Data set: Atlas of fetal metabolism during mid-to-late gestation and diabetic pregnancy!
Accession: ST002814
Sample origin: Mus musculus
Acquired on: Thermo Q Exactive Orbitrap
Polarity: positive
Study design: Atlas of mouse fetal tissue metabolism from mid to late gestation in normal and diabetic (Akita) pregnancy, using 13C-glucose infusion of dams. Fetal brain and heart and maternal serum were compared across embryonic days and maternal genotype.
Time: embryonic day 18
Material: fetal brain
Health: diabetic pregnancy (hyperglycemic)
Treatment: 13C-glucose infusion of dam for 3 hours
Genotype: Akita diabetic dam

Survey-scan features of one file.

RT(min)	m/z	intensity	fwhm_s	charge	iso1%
4.05	244.0630	3.7e4	26	-	-
4.05	205.1182	3.6e4	38	-	-
4.05	152.0375	3.0e4	26	-	-
4.05	383.1806	3.0e4	23	-	-
4.05	148.1331	3.0e4	19	-	-
4.05	300.1740	2.9e4	23	-	-
4.05	456.0646	2.6e4	19	-	-
4.05	449.0087	2.5e4	29	-	-
4.05	114.0705	2.5e4	32	-	-
4.05	173.1534	2.4e4	255	-	-
4.05	328.1384	2.4e4	39	-	-
4.05	206.0665	2.4e4	207	-	-
4.05	548.2955	2.3e4	16	-	-
4.05	107.0493	2.3e4	19	-	-
4.05	77.0385	2.2e4	22	-	-
4.05	329.0836	2.2e4	32	-	-
4.05	203.1024	2.1e4	65	-	-
4.05	447.3571	1.9e4	13	-	-
4.05	346.1310	1.8e4	13	-	-
4.05	158.0965	1.6e4	56	-	-
4.05	216.0662	1.6e4	48	-	-
4.05	180.0325	1.5e4	16	-	-
4.05	318.1541	1.4e4	32	-	-
4.11	166.0274	1.4e5	23	1	15
4.11	245.0764	1.3e5	29	-	-
4.11	212.1771	1.1e5	48	-	-
4.11	212.0842	9.3e4	113	-	-
4.11	166.0956	8.2e4	29	-	-
4.11	166.0566	6.6e4	19	-	-
4.11	144.0654	6.4e4	65	-	-
4.11	166.1143	5.9e4	16	-	-
4.11	166.1000	5.9e4	23	-	-
4.11	267.0582	5.0e4	39	-	-
4.11	184.1176	4.9e4	29	-	-
4.11	138.0547	4.6e4	38	-	-
4.11	382.1997	4.4e4	67	-	-
4.11	472.1807	3.8e4	19	-	-
4.11	120.1160	3.2e4	19	-	-
4.11	322.1060	2.6e4	26	-	-
4.11	327.1544	2.0e4	13	-	-
4.11	208.1177	1.7e4	26	-	-
4.11	301.1386	1.6e4	16	-	-
4.11	257.1684	1.5e4	100	-	-
4.11	171.1721	1.4e4	52	-	-
4.11	174.1276	1.2e4	94	-	-
4.11	95.0607	1.2e4	20	-	-
4.11	317.1535	1.1e4	29	-	-
4.16	166.0919	1.6e5	23	-	-
4.16	193.0946	1.3e5	79	-	-
4.16	478.1457	1.3e5	35	1	22
4.16	113.0348	9.5e4	35	-	-
4.16	212.1031	8.3e4	45	-	-
4.16	413.1230	6.6e4	39	1	21
4.16	302.1590	5.4e4	16	-	-
4.16	212.1084	4.5e4	62	-	-
4.16	212.1331	3.2e4	32	-	-
4.16	212.0532	3.2e4	68	-	-
4.16	371.0316	2.7e4	22	-	-
4.16	114.0994	2.6e4	29	-	-
4.16	212.0709	2.4e4	48	-	-
4.16	454.1185	2.3e4	19	-	-
4.16	91.0541	2.2e4	35	-	-
4.16	247.0920	2.0e4	22	-	-
4.16	150.0760	2.0e4	32	-	-
4.16	214.0641	1.7e4	19	-	-
4.16	660.0953	1.6e4	32	-	-
4.16	320.0959	1.5e4	32	-	-
4.16	121.0779	1.3e4	16	-	-
4.22	119.0704	1.1e5	26	-	-
4.22	258.0806	6.9e4	22	-	-
4.22	252.1245	6.3e4	19	1	28
4.22	227.1385	3.9e4	45	-	-
4.22	269.0739	3.8e4	32	-	-
4.22	101.0601	3.6e4	32	-	-
4.22	159.0625	3.5e4	35	-	-
4.22	352.1230	2.6e4	39	-	-
4.22	189.0728	2.3e4	22	-	-
4.22	251.1279	1.8e4	13	-	-
4.22	289.0401	1.8e4	19	-	-
4.22	186.1235	1.3e4	35	-	-
4.27	254.1401	4.3e4	16	-	-
4.27	330.0589	3.1e4	32	-	-
4.27	298.1662	2.2e4	16	-	-
4.27	255.1343	2.1e4	16	-	-
4.27	115.1231	1.7e4	122	-	-
4.32	137.0273	1.1e5	41	-	-
4.32	250.1042	5.4e4	19	-	-
4.32	137.0500	4.7e4	29	-	-
4.32	208.0984	3.3e4	19	-	-
4.32	212.1377	2.7e4	23	-	-
4.32	129.1025	2.7e4	16	-	-
4.32	182.1034	2.7e4	19	-	-
4.32	438.1959	2.2e4	16	-	-
4.32	271.1394	1.9e4	22	-	-
4.37	138.0428	2.0e5	32	-	-
4.37	148.0965	6.2e4	35	-	-
4.37	158.0810	5.5e4	173	-	-
4.37	154.0722	5.5e4	29	-	-
4.37	160.0309	4.2e4	38	-	-
4.37	297.1803	2.7e4	16	-	-
